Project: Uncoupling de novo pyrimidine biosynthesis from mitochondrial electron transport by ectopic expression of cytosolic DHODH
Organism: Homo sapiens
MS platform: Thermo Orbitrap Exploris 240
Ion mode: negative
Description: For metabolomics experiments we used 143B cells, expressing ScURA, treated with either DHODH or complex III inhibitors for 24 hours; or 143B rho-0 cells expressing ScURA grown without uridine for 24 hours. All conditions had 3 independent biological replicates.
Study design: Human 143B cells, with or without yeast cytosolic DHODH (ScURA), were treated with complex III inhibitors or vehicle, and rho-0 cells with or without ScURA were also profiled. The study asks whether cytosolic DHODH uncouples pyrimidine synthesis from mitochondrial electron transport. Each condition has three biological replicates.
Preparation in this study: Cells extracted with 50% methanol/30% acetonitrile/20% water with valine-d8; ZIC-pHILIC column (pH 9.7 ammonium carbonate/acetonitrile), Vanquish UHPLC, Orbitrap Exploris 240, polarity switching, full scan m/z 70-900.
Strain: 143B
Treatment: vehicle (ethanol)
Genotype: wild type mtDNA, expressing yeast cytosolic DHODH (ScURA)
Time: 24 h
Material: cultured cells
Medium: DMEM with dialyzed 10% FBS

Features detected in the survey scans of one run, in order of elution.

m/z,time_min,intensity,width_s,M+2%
790.523,1.16,7.4e5,15,-
293.180,1.16,4.4e5,6,-
892.571,1.16,3.6e5,9,-
778.560,1.16,3.4e5,17,-
804.539,1.16,2.2e5,17,-
282.252,1.17,6.3e5,17,-
764.506,1.17,4.8e5,14,-
828.575,1.17,3.4e5,9,-
235.121,1.17,2.5e5,28,-
299.149,1.17,2.0e5,9,-
281.160,1.17,1.9e5,14,-
199.000,1.17,1.7e5,13,-
806.555,1.19,4.7e5,13,-
299.259,1.19,4.1e5,14,-
722.513,1.19,4.1e5,12,-
309.174,1.19,3.2e5,6,-
843.558,1.20,6.7e5,13,-
806.591,1.20,2.9e5,14,-
313.078,1.20,2.6e5,18,-
63.808,1.20,2.0e5,8,-
451.306,1.20,1.6e5,7,-
309.280,1.20,1.5e5,13,-
131.071,1.20,1.2e5,6,-
60.991,1.22,6.6e5,6,-
763.560,1.22,6.4e5,17,-
60.986,1.22,5.5e5,8,-
279.233,1.22,4.7e5,13,-
894.586,1.22,3.2e5,10,-
187.098,1.22,1.5e5,6,-
251.148,1.23,2.8e5,15,-
353.200,1.23,2.7e5,14,-
735.529,1.23,2.7e5,11,-
247.170,1.23,2.7e5,16,-
854.591,1.23,1.9e5,8,-
388.155,1.25,4.5e5,16,-
255.224,1.25,3.4e5,8,-
738.492,1.25,2.1e5,18,-
311.163,1.25,1.9e5,9,-
826.559,1.25,1.8e5,9,-
241.217,1.26,8.7e5,16,-
297.243,1.26,6.1e5,16,-
85.030,1.26,4.2e5,13,-
480.309,1.26,2.4e5,19,-
200.174,1.26,2.4e5,21,-
255.088,1.26,1.8e5,7,-
250.145,1.28,1.5e6,12,-
248.080,1.28,1.4e6,12,-
253.217,1.28,7.4e5,18,-
279.160,1.28,6.7e5,10,-
327.181,1.28,3.9e5,14,-
234.158,1.28,2.5e5,14,-
206.163,1.28,2.4e5,18,-
239.238,1.28,2.0e5,17,-
315.254,1.28,1.8e5,5,-
185.082,1.28,1.8e5,10,-
388.252,1.28,1.5e5,8,-
251.096,1.30,1.3e6,8,-
309.170,1.30,1.1e6,11,-
239.129,1.30,1.1e6,11,-
269.249,1.30,8.9e5,15,-
257.240,1.30,8.2e5,17,-
228.205,1.30,7.9e5,12,-
213.186,1.30,4.3e5,13,-
241.072,1.30,3.7e5,11,-
223.028,1.30,3.7e5,13,-
195.139,1.30,3.4e5,9,-
265.181,1.30,3.3e5,19,-
185.155,1.30,2.7e5,19,-
313.238,1.30,2.6e5,12,-
273.127,1.30,1.9e5,6,-
113.024,1.30,1.8e5,17,-
343.169,1.30,1.5e5,5,-
393.228,1.31,9.6e5,20,-
311.186,1.31,7.4e5,7,-
271.228,1.31,5.8e5,14,-
60.986,1.31,5.7e5,5,-
60.999,1.31,3.9e5,4,-
291.160,1.31,3.8e5,16,-
522.283,1.31,3.8e5,16,-
307.155,1.31,3.4e5,10,-
257.139,1.31,2.3e5,7,-
283.191,1.31,1.8e5,8,-
329.155,1.31,1.6e5,10,-
209.085,1.33,5.4e5,10,-
269.139,1.33,4.7e5,9,-
221.155,1.33,4.4e5,11,-
213.150,1.33,3.3e5,19,-
236.105,1.33,2.7e5,10,-
528.273,1.33,2.1e5,18,-
524.299,1.33,1.7e5,6,-
249.078,1.33,1.7e5,10,-
168.989,1.33,1.5e5,8,-
323.150,1.33,1.3e5,7,-
199.170,1.34,1.4e6,12,-
171.139,1.34,1.3e6,11,-
253.145,1.34,4.0e5,12,-
310.174,1.34,3.8e5,12,-
253.123,1.34,3.4e5,8,-
224.056,1.34,3.4e5,7,-
385.165,1.34,3.0e5,14,-
374.244,1.34,2.9e5,22,-
458.239,1.34,2.8e5,14,-
411.238,1.34,2.2e5,18,-
235.065,1.34,2.1e5,11,-
270.216,1.34,2.0e5,7,-
315.290,1.36,3.2e5,17,-
240.059,1.36,1.7e5,7,-
235.170,1.36,1.3e5,7,-
211.134,1.37,8.3e5,11,-
239.060,1.37,7.7e5,15,-
584.357,1.37,4.1e5,9,-
238.128,1.37,3.5e5,33,-
325.166,1.37,2.9e5,12,-
215.129,1.37,2.4e5,21,-
597.304,1.37,2.1e5,11,-
299.026,1.37,2.0e5,10,-
311.150,1.37,1.4e5,7,-
282.098,1.39,1.2e6,7,-
233.155,1.39,1.2e6,15,-
265.108,1.39,5.9e5,14,-
478.293,1.39,3.1e5,22,-
396.086,1.39,3.0e5,8,-
417.073,1.39,2.0e5,5,-
341.305,1.39,1.9e5,17,-
343.321,1.39,1.6e5,7,-
205.160,1.40,1.2e6,20,-
667.190,1.40,5.8e5,6,-
223.134,1.40,3.8e5,15,-
225.150,1.40,2.9e5,16,-
599.320,1.40,2.8e5,13,-
729.342,1.40,2.7e5,8,-
329.233,1.40,1.9e5,7,-
145.051,1.40,1.6e5,9,-
373.044,1.40,1.3e5,12,-
163.062,1.42,8.6e5,16,-
556.325,1.42,7.8e5,15,-
582.341,1.42,7.6e5,18,-
226.865,1.42,3.6e5,6,-
764.564,1.42,2.7e5,25,-
211.097,1.42,2.3e5,17,-
452.278,1.42,1.8e5,12,-
167.108,1.42,1.4e5,7,-
221.118,1.44,3.9e5,7,-
291.097,1.44,2.3e5,6,-
153.092,1.44,1.8e5,9,-
155.108,1.44,1.7e5,6,-
103.999,1.44,1.7e5,6,-
339.181,1.45,1.2e6,9,-
143.108,1.45,5.9e5,10,-
185.118,1.45,3.5e5,20,-
389.127,1.45,2.8e5,6,-
239.092,1.45,2.3e5,12,-
166.994,1.45,1.9e5,7,-
243.171,1.47,2.6e5,6,-
255.224,1.47,2.6e5,9,-
402.176,1.47,2.3e5,10,-
194.082,1.47,1.9e5,7,-
129.092,1.48,3.0e5,7,-
199.134,1.48,2.9e5,13,-
219.103,1.48,2.1e5,11,-
237.113,1.48,2.0e5,9,-
209.013,1.50,4.8e5,5,-
436.283,1.50,2.5e5,18,-
227.129,1.50,1.8e5,12,-
228.160,1.51,1.3e6,5,-
212.075,1.51,3.7e5,11,-
213.077,1.51,3.5e5,6,-
201.113,1.51,2.3e5,10,-
89.043,1.53,4.6e5,11,-
229.156,1.53,3.0e5,4,-
105.038,1.53,2.4e5,7,-
309.171,1.54,1.0e6,5,-
183.103,1.54,5.7e5,4,-
157.087,1.54,5.6e5,5,-
187.098,1.54,3.5e5,10,-
115.076,1.54,3.4e5,22,-
169.087,1.54,3.3e5,7,-
199.098,1.54,3.2e5,5,-
84.009,1.54,2.9e5,52,-
173.118,1.54,2.4e5,15,-
155.071,1.54,2.3e5,9,-
187.007,1.54,2.1e5,5,-
171.066,1.56,5.3e5,5,-
283.119,1.56,4.7e5,3,-
143.071,1.56,3.7e5,12,-
185.082,1.56,2.8e5,10,-
307.112,1.58,5.9e5,7,-
226.865,1.58,3.7e5,7,-
102.056,1.58,2.6e5,16,-
188.093,1.58,2.5e5,13,-
131.071,1.58,2.2e5,18,-
60.983,1.58,1.3e5,7,-
213.186,1.59,2.5e5,13,-
176.039,1.59,1.5e5,6,-
99.045,1.59,1.4e5,5,-
168.050,1.61,1.5e5,7,-
169.098,1.62,5.8e5,7,-
183.066,1.62,5.1e5,8,-
174.957,1.62,4.9e5,13,-
237.134,1.62,2.3e5,56,-
74.025,1.62,2.1e5,15,-
60.009,1.64,2.8e5,32,-
226.862,1.65,5.1e5,22,-
281.099,1.65,3.7e5,12,-
218.100,1.65,1.8e5,7,-
178.903,1.67,2.1e5,26,-
114.020,1.67,2.0e5,21,-
169.123,1.67,2.0e5,12,-
96.009,1.67,1.5e5,4,-
437.213,1.68,6.4e5,7,-
240.085,1.70,3.2e5,7,-
88.040,1.70,2.2e5,8,-
146.966,1.70,1.2e5,6,-
80.965,1.72,5.4e5,19,-
96.970,1.72,3.3e5,29,-
116.929,1.73,7.5e5,7,-
91.022,1.75,9.8e5,93,-
353.048,1.75,8.6e5,17,-
159.066,1.75,2.4e5,12,-
93.001,1.75,1.5e5,8,-
170.997,1.76,1.9e5,20,-
75.009,1.79,9.4e5,34,-
121.030,1.79,2.5e5,30,-
290.029,1.79,2.1e5,20,-
255.224,1.79,1.8e5,10,-
196.939,1.79,1.3e5,5,-
312.011,1.81,2.6e5,33,-
140.978,1.81,1.4e5,7,-
235.170,1.81,1.4e5,8,-
61.000,1.82,5.1e5,8,-
206.047,1.82,3.7e5,23,-
168.050,1.84,2.7e5,22,-
71.014,1.86,2.3e5,43,-
162.960,1.87,2.2e5,15,-
100.986,1.89,2.6e5,20,-
233.155,1.89,1.3e5,6,-
377.141,1.90,1.8e5,13,-
93.035,1.90,1.2e5,13,-
166.994,1.92,1.8e5,34,-
113.024,1.98,1.8e5,6,-
221.155,1.98,1.4e5,9,-
167.058,2.00,2.4e5,31,-
228.932,2.00,2.2e5,25,-
115.076,2.00,1.2e5,7,-
199.000,2.03,2.6e5,41,-
61.000,2.04,4.4e5,8,-
169.087,2.04,1.6e5,7,-
102.064,2.06,1.5e5,10,-
281.161,2.06,1.5e5,6,-
311.169,2.06,1.5e5,8,-
430.993,2.07,2.2e5,13,-
77.013,2.09,8.1e5,26,-
61.007,2.11,1.3e5,8,-
122.968,2.12,1.9e5,14,-
255.224,2.14,2.2e5,6,-
101.061,2.15,1.5e6,10,-
60.986,2.15,4.5e5,7,-
211.134,2.15,1.1e5,8,-
226.863,2.17,4.7e5,23,-
121.030,2.18,1.5e5,8,-
171.066,2.18,1.3e5,9,-
98.949,2.20,5.4e5,5,-
100.946,2.20,2.0e5,4,-
61.005,2.23,2.6e5,5,-
213.150,2.23,1.7e5,15,-
115.004,2.31,3.1e5,44,-
213.186,2.31,2.0e5,17,-
129.092,2.31,1.6e5,9,-
143.108,2.34,2.6e5,30,-
846.586,2.34,2.2e5,20,-
256.240,2.36,1.9e5,14,-
281.161,2.37,1.9e5,12,-
60.995,2.39,8.1e5,6,-
146.025,2.39,1.0e5,9,-
157.123,2.42,6.6e5,22,-
307.166,2.42,1.6e5,8,-
792.539,2.44,3.9e5,19,-
138.020,2.44,2.8e5,8,-
818.555,2.44,2.3e5,20,-
76.970,2.44,1.2e5,9,-
293.176,2.45,4.6e5,23,-
115.076,2.45,4.0e5,12,-
71.014,2.45,1.9e5,33,-
821.574,2.45,1.8e5,9,-
168.050,2.45,1.5e5,9,-
239.140,2.47,5.6e5,20,-
235.121,2.47,4.9e5,19,-
60.986,2.47,4.7e5,6,-
221.155,2.47,2.2e5,18,-
94.981,2.48,7.1e5,101,-
325.184,2.48,4.2e5,14,-
317.139,2.48,2.8e5,6,-
339.199,2.48,2.7e5,22,-
115.040,2.50,1.4e6,4,-
283.119,2.50,6.4e5,4,-
311.169,2.50,3.7e5,10,-
154.087,2.50,2.8e5,11,-
180.981,2.50,2.1e5,5,-
513.154,2.51,1.3e6,3,-
87.045,2.51,1.0e6,3,-
454.317,2.51,9.2e5,8,-
224.166,2.51,7.9e5,4,-
304.167,2.51,7.5e5,4,-
171.066,2.51,4.7e5,4,-
375.030,2.51,3.2e5,5,-
157.051,2.51,2.8e5,5,-
157.087,2.51,2.8e5,13,-
185.082,2.51,2.5e5,14,-
173.046,2.51,1.5e5,4,-
85.030,2.53,1.3e6,4,-
454.111,2.53,1.2e6,5,-
176.039,2.53,1.1e6,4,-
133.992,2.53,5.9e5,3,-
217.119,2.53,5.0e5,5,-
201.077,2.53,2.2e5,6,-
166.051,2.54,2.8e5,5,-
226.863,2.56,4.5e5,7,-
201.088,2.58,1.4e5,6,-
213.150,2.58,1.4e5,9,-
192.034,2.59,3.6e5,7,-
199.134,2.61,2.7e5,41,-
178.903,2.61,1.9e5,24,-
311.169,2.62,1.9e5,8,-
426.285,2.65,1.5e6,37,-
60.976,2.65,1.3e5,7,-
237.134,2.67,2.3e5,20,-
131.071,2.67,2.0e5,10,-
430.993,2.68,1.5e5,17,-
60.009,2.70,2.7e5,41,-
129.092,2.70,1.7e5,10,-
325.184,2.71,1.5e5,7,-
236.060,2.71,1.4e5,4,-
61.000,2.75,7.4e5,4,-
100.986,2.75,1.6e5,19,-
316.080,2.76,1.5e5,8,-
73.030,2.78,6.2e5,73,-
219.101,2.78,2.3e5,7,-
456.235,2.79,2.8e5,18,-
451.172,2.79,2.0e5,16,-
459.195,2.82,1.2e6,10,-
429.191,2.82,8.4e5,9,-
318.029,2.82,3.4e5,4,-
670.283,2.82,1.7e5,9,-
281.099,2.84,1.2e6,15,-
522.220,2.84,2.5e5,13,-
88.040,2.85,5.5e5,14,-
262.067,2.85,2.9e5,17,-
185.013,2.85,1.3e5,7,-
240.085,2.87,1.3e6,19,-
430.194,2.87,1.7e5,7,-
102.056,2.87,1.3e5,8,-
325.092,2.87,1.1e5,6,-
299.027,2.87,1.0e5,6,-
259.120,2.89,1.0e6,16,-
130.051,2.89,3.8e5,17,-
303.081,2.89,3.7e5,18,-
303.110,2.90,2.0e5,13,-
165.041,2.90,1.9e5,19,-
72.993,2.90,1.2e5,15,-
185.082,2.93,9.7e4,7,-
61.000,2.95,6.8e5,10,-
269.249,2.95,2.4e5,25,-
100.986,2.95,2.1e5,21,-
167.058,2.95,2.1e5,46,-
206.047,2.96,3.3e5,37,-
281.160,2.98,1.8e5,12,-
285.271,3.01,2.0e5,12,-
61.007,3.03,1.2e5,4,-
61.007,3.04,2.0e5,9,-
199.134,3.04,1.3e5,7,-
102.064,3.07,1.5e5,7,-
216.088,3.07,1.5e5,9,-
60.986,3.09,5.4e5,7,-
190.072,3.09,3.5e5,16,-
373.083,3.09,2.9e5,18,-
213.150,3.09,1.6e5,7,-
430.993,3.10,1.5e5,8,-
143.108,3.12,2.0e5,20,-
228.127,3.13,6.4e5,15,-
256.240,3.15,1.5e5,9,-
308.116,3.17,4.2e5,18,-
168.050,3.18,1.5e5,13,-
146.966,3.20,1.6e5,8,-
299.026,3.20,1.4e5,10,-
213.186,3.21,1.8e5,15,-
169.098,3.23,2.1e5,55,-
181.051,3.24,1.4e6,11,-
283.258,3.24,1.5e5,7,-
160.062,3.26,2.7e5,19,-
115.076,3.28,2.0e5,28,-
61.000,3.29,5.3e5,8,-
226.864,3.31,5.1e5,32,-
239.060,3.31,1.2e5,8,-
102.056,3.32,1.4e5,20,-
131.035,3.32,1.3e5,8,-
325.184,3.34,3.0e5,52,-
71.014,3.34,2.7e5,28,-
311.169,3.34,2.2e5,30,-
377.142,3.34,1.8e5,13,-
235.121,3.35,2.6e5,14,-
